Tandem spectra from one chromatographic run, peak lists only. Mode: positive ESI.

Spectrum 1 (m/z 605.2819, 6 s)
75.028 (4.2)
111.045 (20.3)
145.069 (4.6)
155.070 (100.0)
156.076 (7.8)
173.083 (30.5)
217.110 (35.7)
475.691 (5.5)
605.290 (9.5)

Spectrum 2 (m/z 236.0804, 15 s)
111.045 (6.8)
129.056 (2.9)
155.070 (28.2)
156.075 (2.8)
163.030 (11.4)
169.933 (26.0)
173.083 (8.7)
181.041 (6.3)
183.912 (17.7)
185.931 (6.5)
193.099 (3.0)
201.923 (17.9)
203.938 (18.0)
213.922 (100.0)
214.089 (6.0)
214.926 (8.2)
219.936 (7.5)
231.933 (19.0)

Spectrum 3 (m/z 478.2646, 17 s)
112.897 (4.9)
122.926 (100.0)
164.932 (10.5)
180.905 (19.5)
190.915 (15.0)
196.879 (23.4)
201.935 (4.5)
206.888 (4.1)
207.017 (23.7)
207.975 (11.2)
212.854 (5.5)
223.948 (4.5)
242.929 (3.7)
258.903 (12.4)
274.876 (5.1)
304.834 (17.9)
359.012 (13.8)
424.793 (3.8)

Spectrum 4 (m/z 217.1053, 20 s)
80.948 (76.6)
82.945 (33.3)
85.029 (28.7)
90.977 (30.1)
96.922 (2.7)
98.919 (5.2)
111.044 (6.1)
114.092 (100.0)
114.893 (2.2)
115.095 (6.8)
116.071 (2.3)
129.055 (3.7)
155.070 (11.9)
156.885 (54.4)
159.065 (6.6)
173.081 (10.0)
180.904 (6.6)
217.105 (87.8)

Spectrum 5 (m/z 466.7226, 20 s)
96.922 (3.3)
112.896 (100.0)
114.893 (55.8)
116.891 (4.7)
122.925 (6.6)
180.904 (3.2)
196.878 (9.8)
212.852 (11.5)
214.851 (4.2)
218.863 (2.7)
239.920 (2.8)
248.870 (2.8)
254.820 (2.9)
256.813 (8.6)
264.844 (3.1)
276.818 (3.8)
278.816 (5.0)
336.777 (3.0)

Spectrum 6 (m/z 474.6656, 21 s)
96.922 (2.4)
112.896 (100.0)
114.893 (39.6)
116.891 (3.6)
122.925 (7.5)
180.904 (2.1)
196.878 (10.8)
201.937 (2.4)
212.852 (15.6)
214.851 (3.0)
218.860 (3.5)
254.820 (5.1)
256.817 (3.3)
264.844 (5.4)
276.818 (6.5)
278.816 (2.3)
292.793 (2.6)

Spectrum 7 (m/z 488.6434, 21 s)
96.923 (3.1)
112.896 (100.0)
114.893 (38.8)
116.892 (4.8)
122.925 (5.1)
166.953 (3.4)
180.904 (3.0)
196.878 (14.0)
201.937 (4.3)
212.852 (24.5)
214.850 (5.2)
218.860 (4.0)
254.815 (3.8)
256.813 (3.0)
262.762 (3.2)
264.844 (5.2)
276.818 (4.1)
292.793 (5.8)

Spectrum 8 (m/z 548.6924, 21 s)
112.896 (100.0)
114.893 (35.5)
116.891 (5.1)
122.925 (8.2)
166.951 (5.1)
196.878 (12.1)
201.934 (4.0)
212.853 (17.1)
214.851 (3.9)
218.860 (3.7)
254.815 (7.9)
256.817 (4.4)
260.844 (3.1)
264.844 (5.7)
276.818 (10.1)
278.821 (3.1)
292.792 (7.4)
350.752 (4.0)

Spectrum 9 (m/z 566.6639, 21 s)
112.896 (100.0)
114.895 (44.3)
116.891 (3.7)
122.925 (10.7)
166.953 (6.6)
196.879 (8.4)
201.934 (3.6)
212.852 (18.6)
214.851 (3.9)
218.863 (4.1)
254.815 (3.4)
256.813 (5.0)
264.849 (7.8)
266.846 (4.0)
276.818 (6.7)
278.816 (3.6)
292.792 (5.3)
294.790 (4.4)

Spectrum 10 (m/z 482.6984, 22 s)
96.922 (5.5)
112.896 (100.0)
114.895 (49.9)
116.893 (5.6)
122.926 (6.4)
166.951 (10.8)
177.035 (4.8)
180.904 (13.5)
196.878 (44.1)
198.877 (7.0)
201.937 (5.6)
212.852 (38.6)
214.851 (11.8)
239.921 (6.3)
260.846 (4.5)
276.818 (6.7)
352.753 (5.5)
355.081 (4.6)

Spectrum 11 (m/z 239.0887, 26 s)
89.061 (7.6)
106.066 (2.1)
108.081 (26.0)
112.896 (30.5)
114.894 (8.9)
129.053 (2.2)
132.103 (2.1)
136.077 (5.2)
142.949 (2.2)
149.072 (2.6)
171.925 (5.3)
180.906 (40.7)
187.011 (4.9)
211.109 (3.5)
211.943 (2.5)
215.915 (2.0)
233.924 (2.7)
239.089 (100.0)

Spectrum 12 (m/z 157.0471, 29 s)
76.076 (5.0)
78.998 (6.6)
84.081 (4.8)
89.108 (6.1)
90.948 (7.0)
97.008 (38.3)
106.992 (37.0)
110.072 (13.1)
114.092 (18.2)
114.972 (5.5)
125.003 (100.0)
125.961 (7.2)
128.951 (27.9)
130.982 (6.5)
135.945 (16.6)
146.961 (23.2)
153.956 (13.8)
157.047 (20.5)

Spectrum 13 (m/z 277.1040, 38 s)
84.913 (10.4)
84.961 (8.4)
96.922 (19.8)
98.920 (7.8)
100.112 (100.0)
101.117 (9.7)
149.023 (38.7)
155.072 (4.9)
163.029 (4.9)
173.082 (4.5)
180.906 (10.2)
207.057 (12.2)
208.041 (7.0)
233.069 (19.6)
245.102 (5.0)
251.084 (13.0)
259.120 (10.6)
262.018 (10.5)

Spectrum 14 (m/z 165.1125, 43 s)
84.960 (75.8)
89.060 (15.7)
102.971 (19.0)
103.076 (42.3)
116.966 (7.9)
118.965 (7.9)
120.081 (100.0)
120.981 (13.9)
121.077 (11.5)
123.092 (11.4)
124.076 (12.0)
141.979 (25.9)
142.039 (19.5)
142.969 (12.8)
143.004 (11.9)
147.055 (22.0)
149.023 (9.8)
149.071 (75.5)

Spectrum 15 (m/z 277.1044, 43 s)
88.077 (0.5)
96.923 (2.4)
100.112 (23.5)
101.116 (2.6)
132.058 (0.7)
148.077 (0.6)
149.023 (5.6)
155.072 (0.5)
180.906 (1.3)
184.055 (1.6)
186.051 (1.0)
245.104 (1.5)
259.120 (0.5)
277.104 (100.0)

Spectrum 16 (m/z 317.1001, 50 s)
112.896 (100.0)
114.895 (16.1)
123.093 (20.8)
196.881 (16.6)
197.907 (13.7)
252.894 (13.5)
271.033 (34.1)
289.046 (77.4)
291.040 (15.2)

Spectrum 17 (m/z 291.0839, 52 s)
80.050 (43.8)
84.912 (26.5)
84.960 (4.8)
97.030 (7.7)
112.897 (4.5)
114.139 (3.6)
159.123 (8.1)
188.927 (4.5)
203.025 (4.7)
240.067 (4.2)
250.883 (5.9)
265.064 (5.5)
266.048 (6.2)
266.977 (4.6)
268.892 (37.5)
274.087 (19.7)
276.029 (27.2)
291.084 (100.0)

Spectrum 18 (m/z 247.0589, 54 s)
112.897 (3.6)
114.093 (39.8)
115.095 (28.2)
116.098 (1.1)
118.087 (1.7)
124.088 (0.8)
158.119 (4.5)
159.121 (7.3)
196.934 (0.9)
224.930 (1.4)
224.966 (1.0)
229.107 (2.7)
237.910 (1.0)
247.059 (100.0)

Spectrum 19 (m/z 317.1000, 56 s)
79.063 (57.2)
100.077 (100.0)

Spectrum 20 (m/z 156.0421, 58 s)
78.998 (5.0)
97.008 (38.7)
106.992 (33.4)
110.072 (19.4)
111.969 (4.0)
114.092 (5.2)
123.092 (8.1)
125.003 (100.0)
126.955 (10.8)
130.063 (7.7)
130.982 (4.0)
132.978 (13.6)
133.950 (6.8)
144.966 (11.5)
149.071 (10.4)
149.107 (6.4)
151.963 (4.8)
156.042 (60.4)

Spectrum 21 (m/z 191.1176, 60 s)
105.965 (0.7)
106.067 (0.8)
107.075 (0.7)
116.968 (2.4)
133.067 (0.6)
139.984 (3.3)
147.057 (1.4)
147.094 (13.0)
148.095 (0.9)
149.073 (1.8)
149.109 (0.5)
163.030 (0.8)
167.980 (5.1)
168.980 (0.6)
173.109 (0.6)
175.053 (3.8)
191.121 (100.0)

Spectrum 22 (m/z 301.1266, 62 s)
102.093 (3.0)
112.897 (2.0)
214.058 (21.8)
301.126 (100.0)

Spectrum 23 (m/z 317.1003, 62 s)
76.077 (50.6)
123.093 (66.3)
204.756 (52.9)
216.126 (100.0)
217.108 (69.0)
267.883 (66.7)

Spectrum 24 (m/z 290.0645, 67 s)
80.051 (14.6)
97.029 (4.6)
114.092 (55.1)
115.096 (5.8)
158.117 (100.0)
159.123 (19.0)
251.054 (3.1)
259.115 (31.6)
267.886 (5.5)
268.895 (14.9)
272.143 (3.2)
290.064 (20.2)

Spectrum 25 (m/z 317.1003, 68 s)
113.134 (45.0)
122.109 (49.5)
123.118 (49.2)
173.084 (52.5)
216.126 (100.0)
223.157 (43.3)

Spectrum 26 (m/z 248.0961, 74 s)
84.961 (27.3)
111.045 (64.0)
114.093 (62.8)
115.077 (26.0)
115.096 (25.1)
118.088 (67.3)
125.025 (60.7)
129.056 (57.8)
143.071 (24.1)
146.061 (22.1)
149.073 (85.6)
155.071 (22.9)
175.088 (27.7)
188.073 (98.6)
224.929 (31.0)
226.958 (48.9)
231.090 (63.2)
232.071 (100.0)

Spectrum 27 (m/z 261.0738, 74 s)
83.050 (12.4)
84.961 (9.2)
99.046 (3.0)
100.077 (4.9)
111.045 (20.0)
114.092 (27.4)
127.077 (4.4)
129.056 (9.1)
132.103 (3.5)
149.023 (32.8)
155.070 (100.0)
156.075 (5.4)
158.119 (5.0)
173.081 (33.4)
217.032 (4.3)
235.041 (3.5)
237.911 (4.0)
261.074 (92.4)

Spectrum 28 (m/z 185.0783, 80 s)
86.097 (18.2)
88.022 (21.2)
90.948 (44.8)
105.935 (44.2)
113.964 (20.8)
116.972 (20.9)
117.980 (42.0)
119.977 (15.3)
123.945 (74.9)
125.963 (16.6)
128.951 (58.4)
135.945 (35.3)
136.953 (21.5)
146.963 (51.1)
153.958 (30.5)
163.940 (97.3)
181.951 (87.7)
185.078 (100.0)

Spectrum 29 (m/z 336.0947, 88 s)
103.076 (89.4)
116.042 (97.1)
142.824 (93.3)
291.116 (100.0)

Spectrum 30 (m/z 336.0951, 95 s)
109.051 (12.6)
214.059 (100.0)

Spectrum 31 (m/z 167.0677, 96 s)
80.946 (2.3)
84.960 (34.1)
102.971 (11.5)
109.065 (2.3)
116.966 (24.5)
120.981 (7.4)
123.092 (5.5)
126.091 (100.0)
127.075 (11.6)
127.095 (2.6)
139.982 (20.7)
141.041 (3.7)
143.997 (2.8)
144.961 (5.4)
149.023 (4.5)
149.070 (4.6)
167.068 (29.6)

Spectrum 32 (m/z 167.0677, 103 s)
84.960 (54.8)
102.972 (19.4)
105.963 (5.0)
109.066 (4.8)
116.966 (39.5)
120.981 (11.3)
122.060 (6.0)
123.093 (12.4)
124.076 (8.3)
126.091 (100.0)
127.077 (8.1)
139.982 (31.1)
144.961 (10.0)
146.061 (11.6)
149.025 (6.2)
149.071 (12.5)
150.055 (7.3)
167.070 (33.1)

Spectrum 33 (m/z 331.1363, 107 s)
308.906 (1.5)
331.136 (100.0)

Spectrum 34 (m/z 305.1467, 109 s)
102.993 (8.0)
135.089 (9.7)
139.074 (30.8)
145.076 (100.0)
155.072 (42.3)
155.119 (30.2)
173.083 (14.2)
189.066 (18.5)
253.883 (10.5)
259.079 (12.0)

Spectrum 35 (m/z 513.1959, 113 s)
151.034 (18.9)
173.018 (5.6)
173.081 (3.2)
187.008 (2.3)
213.023 (2.2)
253.054 (2.5)
257.050 (13.5)
257.099 (12.9)
258.051 (2.4)
259.075 (4.3)
279.081 (100.0)
280.084 (13.1)
385.097 (2.7)

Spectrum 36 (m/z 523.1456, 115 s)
116.963 (2.1)
160.989 (2.3)
179.000 (24.8)
271.026 (13.3)
273.064 (3.7)
288.028 (22.6)
289.036 (100.0)
290.039 (16.2)
291.037 (6.5)
306.039 (5.0)
307.044 (3.6)

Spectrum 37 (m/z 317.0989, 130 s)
123.092 (50.5)
124.095 (40.4)
125.099 (16.4)
125.109 (92.0)
126.093 (4.5)
126.112 (15.4)
149.073 (14.7)
150.076 (6.4)
151.088 (3.5)
155.073 (3.7)
163.030 (12.1)
173.082 (5.7)
204.066 (3.3)
207.057 (16.3)
217.107 (4.6)
245.103 (43.6)
273.067 (5.2)
317.103 (100.0)

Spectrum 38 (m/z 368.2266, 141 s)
89.061 (4.0)
108.081 (12.6)
111.044 (9.5)
129.056 (4.8)
151.086 (100.0)
152.090 (30.7)
155.070 (15.7)
173.081 (19.5)
217.107 (64.1)
218.111 (8.9)
237.095 (4.2)
239.089 (16.3)
260.056 (9.0)
261.133 (6.5)
323.175 (4.8)
347.128 (12.8)
348.131 (16.5)
349.139 (4.2)

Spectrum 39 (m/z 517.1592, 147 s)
203.023 (2.0)
229.038 (2.5)
273.064 (3.4)
301.059 (100.0)
302.062 (13.9)
319.070 (38.1)
320.073 (5.1)

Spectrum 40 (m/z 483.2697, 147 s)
83.086 (20.8)
121.076 (2.8)
123.092 (2.1)
149.071 (13.0)
167.081 (100.0)
168.085 (10.3)
193.097 (2.9)
249.159 (12.0)
250.163 (2.2)

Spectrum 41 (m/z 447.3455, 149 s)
89.060 (4.4)
103.076 (4.2)
149.073 (2.3)
159.035 (2.2)
163.030 (3.0)
182.193 (5.2)
191.025 (2.4)
203.026 (3.4)
229.038 (5.5)
247.053 (2.2)
255.057 (2.8)
273.069 (4.8)
301.011 (2.9)
301.059 (100.0)
318.984 (2.4)
319.070 (39.4)

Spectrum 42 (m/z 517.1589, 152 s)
229.038 (2.4)
273.064 (3.2)
301.059 (100.0)
302.062 (14.3)
319.069 (38.5)
320.073 (4.7)
451.250 (4.4)

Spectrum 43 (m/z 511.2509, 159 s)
511.251 (100.0)

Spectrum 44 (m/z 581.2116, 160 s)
163.028 (18.2)
181.038 (5.5)
187.028 (2.6)
203.022 (2.1)
217.038 (11.5)
235.048 (6.8)
255.054 (34.4)
256.057 (4.7)
273.064 (82.9)
274.068 (11.1)
287.080 (25.8)
288.083 (3.4)
291.073 (4.7)
305.090 (35.5)
306.094 (4.7)
333.085 (100.0)
334.089 (16.5)
335.088 (2.1)

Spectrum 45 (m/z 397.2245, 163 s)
77.007 (3.8)
87.045 (2.3)
89.060 (2.9)
95.016 (23.0)
103.076 (100.0)
104.080 (5.7)
109.032 (10.8)
121.032 (4.5)
123.092 (2.4)
135.047 (8.9)
145.070 (3.1)
147.047 (18.4)
147.101 (10.7)
165.057 (3.9)
179.073 (3.1)
191.073 (5.8)

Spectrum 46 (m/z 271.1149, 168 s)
123.092 (20.1)
229.083 (5.5)
229.104 (100.0)
230.108 (12.3)

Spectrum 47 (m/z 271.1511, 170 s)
229.104 (100.0)
230.108 (13.4)

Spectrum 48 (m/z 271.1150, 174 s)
123.093 (30.1)
219.079 (17.5)
229.104 (100.0)

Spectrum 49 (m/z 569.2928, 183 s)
569.293 (100.0)

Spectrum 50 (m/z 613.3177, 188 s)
613.226 (3.9)
613.319 (100.0)

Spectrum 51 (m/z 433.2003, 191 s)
83.050 (7.1)
101.060 (2.2)
111.044 (15.1)
113.060 (2.2)
127.075 (4.7)
129.055 (4.8)
155.070 (100.0)
156.073 (10.4)
173.081 (21.4)
174.084 (2.1)
199.096 (2.3)
217.107 (15.3)
261.133 (2.1)
389.180 (7.4)
390.183 (2.2)
433.206 (8.7)

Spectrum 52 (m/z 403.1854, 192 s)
89.061 (5.8)
103.077 (6.3)
155.070 (12.2)
173.081 (11.9)
217.107 (8.1)
273.064 (10.4)
361.183 (100.0)
362.186 (18.6)

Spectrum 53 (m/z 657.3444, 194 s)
657.238 (3.2)
657.345 (100.0)

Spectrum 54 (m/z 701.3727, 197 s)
701.371 (100.0)

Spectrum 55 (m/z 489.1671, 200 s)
145.017 (3.8)
163.028 (20.6)
181.038 (4.5)
207.054 (3.8)
251.080 (84.5)
252.083 (8.5)
255.053 (6.5)
273.064 (33.6)
274.068 (4.4)
291.075 (8.7)
317.090 (4.5)
361.117 (32.6)
362.120 (5.5)
489.166 (100.0)

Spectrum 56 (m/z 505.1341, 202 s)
123.092 (11.6)
160.989 (6.4)
179.000 (60.8)
245.010 (10.0)
245.047 (20.7)
267.052 (34.7)
271.026 (62.5)
272.029 (9.2)
288.029 (45.9)
289.036 (81.6)
290.039 (12.7)
306.039 (10.6)
315.052 (15.9)
355.084 (10.2)
376.081 (7.1)
377.089 (94.6)
378.092 (20.7)
505.136 (100.0)

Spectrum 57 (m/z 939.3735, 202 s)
163.028 (6.3)
251.080 (47.8)
252.083 (4.0)
255.054 (2.5)
273.064 (18.7)
274.068 (2.0)
291.075 (5.5)
317.090 (3.1)
361.117 (24.3)
362.120 (3.8)
489.164 (100.0)
490.167 (23.9)
491.169 (2.8)

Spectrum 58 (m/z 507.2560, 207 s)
507.185 (4.2)
507.256 (100.0)

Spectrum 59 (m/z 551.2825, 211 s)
551.282 (100.0)

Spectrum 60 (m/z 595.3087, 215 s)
553.269 (0.5)
595.308 (100.0)

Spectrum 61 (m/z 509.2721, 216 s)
89.060 (1.2)
103.076 (3.2)
133.086 (0.8)
147.102 (0.6)
509.272 (100.0)

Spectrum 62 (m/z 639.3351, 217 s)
638.334 (0.8)
639.233 (3.7)
639.335 (100.0)

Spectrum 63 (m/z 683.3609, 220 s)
682.358 (0.8)
683.360 (100.0)

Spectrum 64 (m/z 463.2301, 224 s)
123.092 (0.7)
268.083 (0.7)
463.230 (100.0)

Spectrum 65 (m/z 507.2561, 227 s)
507.256 (100.0)

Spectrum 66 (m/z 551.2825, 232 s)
551.202 (4.0)
551.282 (100.0)

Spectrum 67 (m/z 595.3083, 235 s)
130.159 (1.9)
595.308 (100.0)

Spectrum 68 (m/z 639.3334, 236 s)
639.234 (3.8)
639.334 (100.0)

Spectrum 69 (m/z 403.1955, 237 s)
83.050 (8.2)
111.044 (18.7)
113.060 (2.7)
115.075 (3.5)
127.075 (5.4)
129.055 (3.6)
143.070 (2.9)
155.070 (100.0)
156.073 (10.8)
187.096 (21.1)
188.100 (2.5)
359.169 (3.3)
403.194 (16.7)

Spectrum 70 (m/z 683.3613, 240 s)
683.361 (100.0)

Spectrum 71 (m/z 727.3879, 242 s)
200.237 (3.0)
727.387 (100.0)

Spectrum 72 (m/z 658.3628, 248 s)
83.050 (5.4)
89.060 (10.5)
111.044 (21.1)
115.076 (5.3)
129.055 (8.8)
133.086 (5.6)
143.070 (4.4)
155.070 (90.6)
156.073 (8.3)
161.081 (4.4)
173.081 (28.4)
187.096 (100.0)
188.100 (10.6)
217.107 (18.2)
261.133 (25.4)
305.159 (4.6)
393.211 (7.4)
403.196 (15.5)

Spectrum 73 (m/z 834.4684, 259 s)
83.050 (5.7)
89.060 (33.6)
111.044 (22.6)
115.076 (6.7)
129.055 (10.2)
133.086 (21.8)
137.060 (5.3)
155.070 (100.0)
156.073 (8.0)
161.081 (5.9)
173.081 (25.0)
177.112 (5.1)
187.096 (57.5)
217.107 (17.6)
261.133 (18.4)
305.159 (6.0)
403.196 (46.9)
404.199 (10.4)

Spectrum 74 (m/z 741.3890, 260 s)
83.050 (6.7)
89.060 (24.4)
109.065 (3.7)
111.044 (18.0)
127.075 (4.7)
129.055 (4.8)
133.086 (11.2)
137.060 (7.7)
155.070 (100.0)
156.073 (9.2)
173.081 (35.7)
174.084 (3.4)
199.096 (4.8)
217.107 (24.9)
261.133 (11.1)
389.180 (8.3)
433.206 (6.1)
477.233 (4.1)

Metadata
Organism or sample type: Homo sapiens
MS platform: Q Exactive
Study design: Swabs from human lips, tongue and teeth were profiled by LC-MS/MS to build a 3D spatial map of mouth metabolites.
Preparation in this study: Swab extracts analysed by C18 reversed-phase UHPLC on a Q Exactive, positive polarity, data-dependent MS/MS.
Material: mouth swab
Method: C18 RP-UHPLC, Q Exactive, positive mode
Title: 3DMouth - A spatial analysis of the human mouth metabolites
